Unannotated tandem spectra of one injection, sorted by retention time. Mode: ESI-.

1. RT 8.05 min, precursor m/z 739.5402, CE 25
strong (>30%): 241.2175 287.2859 687.5446 689.5509 739.5415
medium (5-30%): 78.9572 168.0427 274.8708 395.7280 522.1569

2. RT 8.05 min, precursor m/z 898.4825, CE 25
strong (>30%): 281.2484 301.2182 762.5032 860.6040
medium (5-30%): 134.9617 180.8807 252.7915 456.7341 595.8755 862.6273

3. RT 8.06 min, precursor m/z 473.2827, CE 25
strong (>30%): 473.2820
weak (<5%): 153.0823 238.8125 380.6832

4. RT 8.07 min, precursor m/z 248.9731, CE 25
strong (>30%): 248.9731
weak (<5%): 112.9843

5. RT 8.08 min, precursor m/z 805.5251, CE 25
strong (>30%): 102.9555
medium (5-30%): 687.5432
weak (<5%): 115.0385 145.1624 153.9954 217.0200 759.9852

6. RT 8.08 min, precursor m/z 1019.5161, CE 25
strong (>30%): 112.9843 248.9599
medium (5-30%): 180.9716
weak (<5%): 86.9346 199.8424 221.8492 230.1014 630.2064

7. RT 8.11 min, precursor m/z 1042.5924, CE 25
strong (>30%): 112.9844
medium (5-30%): 172.2216 180.9722 613.6724 860.6127 970.9669 1010.8966 1036.7466

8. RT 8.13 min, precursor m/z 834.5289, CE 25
strong (>30%): 152.9949 283.2648 419.2573 747.4983
medium (5-30%): 78.9576 327.2336 437.2681 463.2249 834.5292
weak (<5%): 96.9679

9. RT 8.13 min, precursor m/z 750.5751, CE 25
strong (>30%): 227.2014 255.2328 690.5052
medium (5-30%): 168.0423
weak (<5%): 303.2328 452.2790 689.5479

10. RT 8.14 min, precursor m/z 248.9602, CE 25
strong (>30%): 112.9844

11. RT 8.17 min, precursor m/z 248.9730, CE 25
strong (>30%): 248.9731
weak (<5%): 112.9843

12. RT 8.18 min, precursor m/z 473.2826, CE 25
strong (>30%): 473.2825
weak (<5%): 120.9713 136.9341 260.7169 334.2439 445.3488

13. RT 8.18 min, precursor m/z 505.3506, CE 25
strong (>30%): 505.3506
medium (5-30%): 75.0293 201.8604 217.0486 368.1429

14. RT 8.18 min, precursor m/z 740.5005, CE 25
strong (>30%): 227.2012 241.2171 288.2927
medium (5-30%): 152.9948 255.2330 688.5522 690.5068
weak (<5%): 168.0426 377.2094 469.2562

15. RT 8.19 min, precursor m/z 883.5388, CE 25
strong (>30%): 112.9844
medium (5-30%): 180.9726 687.5452
weak (<5%): 145.1102 218.9096 495.2865 633.1388 676.3321

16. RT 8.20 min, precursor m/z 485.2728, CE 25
strong (>30%): 115.9194 116.9273 485.2749
medium (5-30%): 100.9318 216.8384 357.8049
weak (<5%): 399.2940

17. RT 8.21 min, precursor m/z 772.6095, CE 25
strong (>30%): 722.6168
medium (5-30%): 168.0423
weak (<5%): 78.9570

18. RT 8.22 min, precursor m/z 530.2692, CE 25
strong (>30%): 171.1202 217.9632 316.2134 357.3604

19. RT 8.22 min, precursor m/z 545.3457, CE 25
strong (>30%): 160.8918 430.3056 454.7781 526.9488

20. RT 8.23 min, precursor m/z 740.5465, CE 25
strong (>30%): 241.2176 255.2329 288.2925 740.5486
medium (5-30%): 227.2008 690.5066
weak (<5%): 152.9956 268.9025 472.1187 551.7462

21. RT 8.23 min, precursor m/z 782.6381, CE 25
strong (>30%): 722.6166
medium (5-30%): 168.0423
weak (<5%): 78.9576

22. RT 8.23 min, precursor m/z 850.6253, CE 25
strong (>30%): 112.9843
medium (5-30%): 255.2325 327.2341 722.6162

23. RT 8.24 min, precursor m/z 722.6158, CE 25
strong (>30%): 168.0423 722.6165
medium (5-30%): 78.9576
weak (<5%): 677.2240

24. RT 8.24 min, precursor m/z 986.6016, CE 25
strong (>30%): 112.9844
medium (5-30%): 180.9731 248.9602
weak (<5%): 83.9274 86.1070 208.8716 444.7303 506.0518 953.2806

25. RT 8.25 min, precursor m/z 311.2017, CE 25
strong (>30%): 311.2007
medium (5-30%): 80.9956 149.0962 155.9167 174.9549

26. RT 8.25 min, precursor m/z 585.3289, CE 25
strong (>30%): 159.0838

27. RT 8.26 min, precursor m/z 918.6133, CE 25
strong (>30%): 112.9843
medium (5-30%): 180.9723 722.6169

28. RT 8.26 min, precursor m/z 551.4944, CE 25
strong (>30%): 97.4756 97.4824
medium (5-30%): 99.4033 135.0021 144.7170 152.9822 159.0555

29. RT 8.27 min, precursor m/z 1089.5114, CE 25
strong (>30%): 885.5466
medium (5-30%): 86.0950 247.7902 283.2650 303.2326 315.3276 330.9806 394.7029 398.9675 707.8137

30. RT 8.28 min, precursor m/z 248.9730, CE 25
strong (>30%): 248.9731
weak (<5%): 248.9196 248.9306 249.0160 249.0268

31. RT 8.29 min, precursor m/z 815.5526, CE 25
strong (>30%): 112.9843
medium (5-30%): 102.0971 124.9472 171.1063 180.9760 381.1612 518.8111 657.5167 687.5471 689.6938

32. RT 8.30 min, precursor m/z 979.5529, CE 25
strong (>30%): 911.5644
medium (5-30%): 92.1116 104.9527 230.1273 241.0120 283.2641 329.2483 419.2573 581.3047 794.9243

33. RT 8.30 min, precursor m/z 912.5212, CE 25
strong (>30%): 112.9843 241.0116
medium (5-30%): 152.9949 174.9553 180.9723 283.2643 284.2674 329.2481 330.2530 419.2560

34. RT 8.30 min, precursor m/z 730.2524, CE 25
strong (>30%): 175.1120 287.7843 575.5555 575.6293 641.2639 650.5129 672.2464 685.2518 730.2521

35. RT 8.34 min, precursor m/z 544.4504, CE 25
strong (>30%): 78.7159 97.4747 97.4815 128.1445 165.7229 227.2504 280.5121
medium (5-30%): 137.5561 211.7079 339.8942

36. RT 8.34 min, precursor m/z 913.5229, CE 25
strong (>30%): 112.9843
medium (5-30%): 180.9726
weak (<5%): 113.9876 174.9561 284.2672 877.8113

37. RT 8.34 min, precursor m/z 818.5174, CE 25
strong (>30%): 112.9843
weak (<5%): 87.0067 185.0768 264.9958 470.3445 516.2521 587.6251

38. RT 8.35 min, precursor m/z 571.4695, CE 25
strong (>30%): 75.0367 102.9713 222.1190 353.0240 422.1956

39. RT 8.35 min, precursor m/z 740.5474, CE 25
strong (>30%): 227.2011 241.2177 288.2925 740.5432
medium (5-30%): 105.1077 112.9470 123.9116 255.2334 685.0233 690.5094

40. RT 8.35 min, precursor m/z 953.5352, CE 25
strong (>30%): 241.0100 575.5198 575.5999 885.5449
medium (5-30%): 102.9553 303.2337 519.5066 782.9107 919.4054

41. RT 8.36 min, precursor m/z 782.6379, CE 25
strong (>30%): 722.6166
medium (5-30%): 78.9576 168.0423

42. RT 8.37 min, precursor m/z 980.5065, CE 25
strong (>30%): 112.9844
medium (5-30%): 174.9556 180.9729 248.9595

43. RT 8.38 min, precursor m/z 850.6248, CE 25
strong (>30%): 112.9843
medium (5-30%): 255.2325 281.2489 327.2325 722.6127 782.4960 790.5386
weak (<5%): 79.0847 134.1720 252.8780

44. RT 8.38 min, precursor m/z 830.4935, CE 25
strong (>30%): 255.2340 283.2430 327.2334 762.5054
medium (5-30%): 78.0968 384.3835 452.2810 538.2456 575.6152 622.6511

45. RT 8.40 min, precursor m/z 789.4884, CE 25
strong (>30%): 281.2493 282.2517 301.2173 302.2208 327.2329 328.2363 721.5041
medium (5-30%): 283.2434 284.2462 437.2879

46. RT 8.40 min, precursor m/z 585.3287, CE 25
strong (>30%): 159.0837
medium (5-30%): 83.0010 243.0968 251.7255 300.2275 394.3220

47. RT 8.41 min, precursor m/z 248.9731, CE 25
strong (>30%): 248.9732
weak (<5%): 248.9195 249.0159 249.0267

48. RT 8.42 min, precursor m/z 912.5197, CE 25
strong (>30%): 112.9844
weak (<5%): 174.9559 180.9727

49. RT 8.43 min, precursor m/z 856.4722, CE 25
strong (>30%): 281.2485 301.2175 327.2333 720.4979
medium (5-30%): 257.2289 283.2426 418.2740 436.2814 478.2942 788.5192

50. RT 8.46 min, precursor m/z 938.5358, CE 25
strong (>30%): 112.9843
medium (5-30%): 97.4791
weak (<5%): 90.4073 181.5803

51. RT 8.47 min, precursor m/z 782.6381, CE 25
strong (>30%): 722.6165
medium (5-30%): 78.9570 168.0425
weak (<5%): 80.9148 83.0233

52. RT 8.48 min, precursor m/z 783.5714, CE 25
strong (>30%): 723.6208
medium (5-30%): 83.0230 84.0077 89.0226 101.0229 168.0424 274.2766 536.5054 698.5593 722.6099

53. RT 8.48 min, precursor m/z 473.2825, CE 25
strong (>30%): 473.2822
medium (5-30%): 449.0300
weak (<5%): 101.0021 174.7937 206.9551

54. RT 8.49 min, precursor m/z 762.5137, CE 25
strong (>30%): 255.2331 327.2339 675.4868 762.5150
medium (5-30%): 242.7689 245.1784 251.9739 281.2505 367.9008 389.4475

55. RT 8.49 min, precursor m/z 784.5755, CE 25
strong (>30%): 84.0068 85.0024 537.5082 575.5395 699.5598 724.6243
medium (5-30%): 77.0222 89.0223 575.6210 677.3305

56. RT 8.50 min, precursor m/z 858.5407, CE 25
strong (>30%): 100.9323 115.9195 158.9746
weak (<5%): 283.2642

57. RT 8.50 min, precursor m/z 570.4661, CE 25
strong (>30%): 96.8658 127.1603 225.8939 386.8609 411.1892 421.9024

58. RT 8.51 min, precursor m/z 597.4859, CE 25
strong (>30%): 97.4746 97.4810 99.4729 120.4935 289.1985 356.3293
medium (5-30%): 246.2406

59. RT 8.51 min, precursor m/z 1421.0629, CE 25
strong (>30%): 301.2173 720.4969 721.5018
medium (5-30%): 158.1405 302.2205 436.2852 568.2444 1139.8713

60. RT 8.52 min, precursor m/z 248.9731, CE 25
strong (>30%): 248.9731
weak (<5%): 112.9842

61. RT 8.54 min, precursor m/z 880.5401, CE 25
strong (>30%): 112.9843
medium (5-30%): 174.9556 180.9727 281.2491 282.2525 329.2471 330.2507
weak (<5%): 820.5857

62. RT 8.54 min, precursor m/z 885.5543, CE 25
strong (>30%): 112.9843
medium (5-30%): 180.9728 689.5571 885.5544
weak (<5%): 241.0125 303.2331

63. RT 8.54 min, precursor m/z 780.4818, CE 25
strong (>30%): 80.9154
medium (5-30%): 78.9166
weak (<5%): 255.2338 337.9078 499.8213

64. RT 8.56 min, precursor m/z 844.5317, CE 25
strong (>30%): 112.9844
medium (5-30%): 97.4754
weak (<5%): 798.4664

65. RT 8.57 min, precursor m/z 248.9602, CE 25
strong (>30%): 112.9843

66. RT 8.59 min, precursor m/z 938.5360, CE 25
strong (>30%): 112.9844
medium (5-30%): 180.9724

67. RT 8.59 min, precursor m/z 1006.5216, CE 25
strong (>30%): 112.9843
medium (5-30%): 180.9724
weak (<5%): 248.9597 365.9691 444.9438

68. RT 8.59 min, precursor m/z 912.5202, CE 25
strong (>30%): 112.9844
medium (5-30%): 88.8809 180.9736 187.8510 254.7942 351.1333
weak (<5%): 272.7602

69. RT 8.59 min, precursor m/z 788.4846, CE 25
strong (>30%): 281.2481 301.2172 327.2334 701.4991 720.5001
medium (5-30%): 89.0224 152.9948 283.2395 284.2675 575.4782

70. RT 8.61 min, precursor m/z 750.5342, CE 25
strong (>30%): 690.5651
medium (5-30%): 168.0423 227.2010 255.2330 689.5602
weak (<5%): 78.9577 283.2647

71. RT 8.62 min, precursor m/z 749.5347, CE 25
strong (>30%): 689.5601
medium (5-30%): 168.0423 255.2326 283.2641
weak (<5%): 78.9568

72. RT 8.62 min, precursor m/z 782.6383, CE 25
strong (>30%): 722.6163
medium (5-30%): 168.0424 253.2172
weak (<5%): 78.9573 240.1532 639.7131

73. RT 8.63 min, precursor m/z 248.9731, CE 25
strong (>30%): 248.9731
weak (<5%): 112.9843

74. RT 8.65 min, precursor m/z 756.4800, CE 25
strong (>30%): 253.2173 255.2324 281.2490 575.5347 688.4895
medium (5-30%): 115.9223 125.8592 188.9698 227.2008 575.4432

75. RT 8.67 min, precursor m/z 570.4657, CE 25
strong (>30%): 150.0426 379.0607 380.3708 503.6913

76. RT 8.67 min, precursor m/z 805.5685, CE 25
strong (>30%): 185.8301 279.2336 280.2365 281.2410 282.2471 745.5501
medium (5-30%): 79.1060 93.0553 186.0744

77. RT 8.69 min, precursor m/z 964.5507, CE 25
strong (>30%): 112.9843
medium (5-30%): 180.9726
weak (<5%): 686.8932 827.4130

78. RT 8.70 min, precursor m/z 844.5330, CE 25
strong (>30%): 112.9844
medium (5-30%): 253.2162 281.2498 283.2639 284.2675 312.2550 363.8546 651.3400 776.5493

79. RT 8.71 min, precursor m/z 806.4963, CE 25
strong (>30%): 255.2330 303.2328 738.5086
medium (5-30%): 111.1293 122.9060 259.2426 281.2470 398.8321 575.4594 806.4911

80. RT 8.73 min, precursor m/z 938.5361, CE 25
strong (>30%): 112.9844
medium (5-30%): 180.9729
weak (<5%): 116.1108 194.0294 401.2583 631.7126 683.2568 870.4948

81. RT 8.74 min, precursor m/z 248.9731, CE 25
strong (>30%): 248.9732
weak (<5%): 112.9844

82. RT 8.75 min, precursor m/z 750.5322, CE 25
strong (>30%): 227.2012 255.2327 690.5684
medium (5-30%): 78.9570 168.0425 256.2364 283.2647 284.2683 689.5580 750.5353

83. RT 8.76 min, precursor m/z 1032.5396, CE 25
strong (>30%): 112.9843
medium (5-30%): 180.9724 190.8477 219.9782 242.0056 642.8894 717.1949 826.4642 896.2070 924.3341

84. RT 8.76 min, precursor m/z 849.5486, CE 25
strong (>30%): 281.2491 303.2317 575.4645 575.5483 849.5429
medium (5-30%): 241.0114 267.2318 689.3622

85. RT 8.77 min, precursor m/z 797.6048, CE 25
strong (>30%): 241.2170 288.2926 737.5830
weak (<5%): 466.2950

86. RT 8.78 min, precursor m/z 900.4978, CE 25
strong (>30%): 112.9844 281.2489 303.2333 764.5262
medium (5-30%): 259.2434 273.1447 478.2956 552.0997 716.9188
weak (<5%): 277.1800

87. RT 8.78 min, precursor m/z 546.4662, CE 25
strong (>30%): 87.1979 97.4780 100.6622 119.3411 295.8500 354.3913 427.6771

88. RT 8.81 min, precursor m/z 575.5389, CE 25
strong (>30%): 529.5338
medium (5-30%): 237.2846 266.2487 532.2587

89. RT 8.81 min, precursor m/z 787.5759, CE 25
strong (>30%): 241.2173 288.2925 737.5808
medium (5-30%): 78.9570 152.9953 281.2479 283.2638 700.5043
weak (<5%): 282.2521 466.2962

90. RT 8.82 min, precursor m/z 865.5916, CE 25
strong (>30%): 112.9843

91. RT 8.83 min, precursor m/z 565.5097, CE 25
strong (>30%): 97.4776
medium (5-30%): 89.8218 94.0770 96.7421 97.2782 113.7450 127.2366 251.5593 278.5332 443.9768

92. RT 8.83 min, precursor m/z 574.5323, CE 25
strong (>30%): 503.6847 528.5268
medium (5-30%): 139.8407 167.9434 266.2482 297.1672 440.3589 551.4428

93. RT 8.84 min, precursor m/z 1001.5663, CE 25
strong (>30%): 112.9843
medium (5-30%): 180.9726
weak (<5%): 293.1950 296.8371 854.8788

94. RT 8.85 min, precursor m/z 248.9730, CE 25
strong (>30%): 248.9731
weak (<5%): 248.9195 249.0158 249.0262

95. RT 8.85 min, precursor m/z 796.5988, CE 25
strong (>30%): 241.2171 287.2863 736.5765
weak (<5%): 466.2938

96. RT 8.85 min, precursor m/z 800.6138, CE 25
strong (>30%): 242.2205 288.2926 289.2960 290.2990 740.5931
medium (5-30%): 241.2170 243.2243 291.3023 738.5884 739.5873

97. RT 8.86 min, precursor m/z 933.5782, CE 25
strong (>30%): 112.9843
medium (5-30%): 180.9724

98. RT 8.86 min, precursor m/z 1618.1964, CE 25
strong (>30%): 112.9843
medium (5-30%): 97.4754 97.4819 288.2936
weak (<5%): 105.2335 155.2608 618.9438 805.3758 1043.0468 1077.9629

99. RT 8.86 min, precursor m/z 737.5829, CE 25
strong (>30%): 241.2171 288.2926
medium (5-30%): 737.5826
weak (<5%): 466.2927

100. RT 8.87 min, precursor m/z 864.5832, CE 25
strong (>30%): 112.9843
medium (5-30%): 97.4792 187.5099 308.6172 575.5188 715.4350
weak (<5%): 274.4631

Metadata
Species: Homo sapiens
Acquired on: Thermo Q Exactive Orbitrap
Method: negative ion mode
Genotype: STBD1 knockdown (shSTBD1)
Medium: DMEM with 10% fetal bovine serum
Extract: methanol-chloroform lipid extraction
Material: renal cancer cells
Strain: RCC4
Project: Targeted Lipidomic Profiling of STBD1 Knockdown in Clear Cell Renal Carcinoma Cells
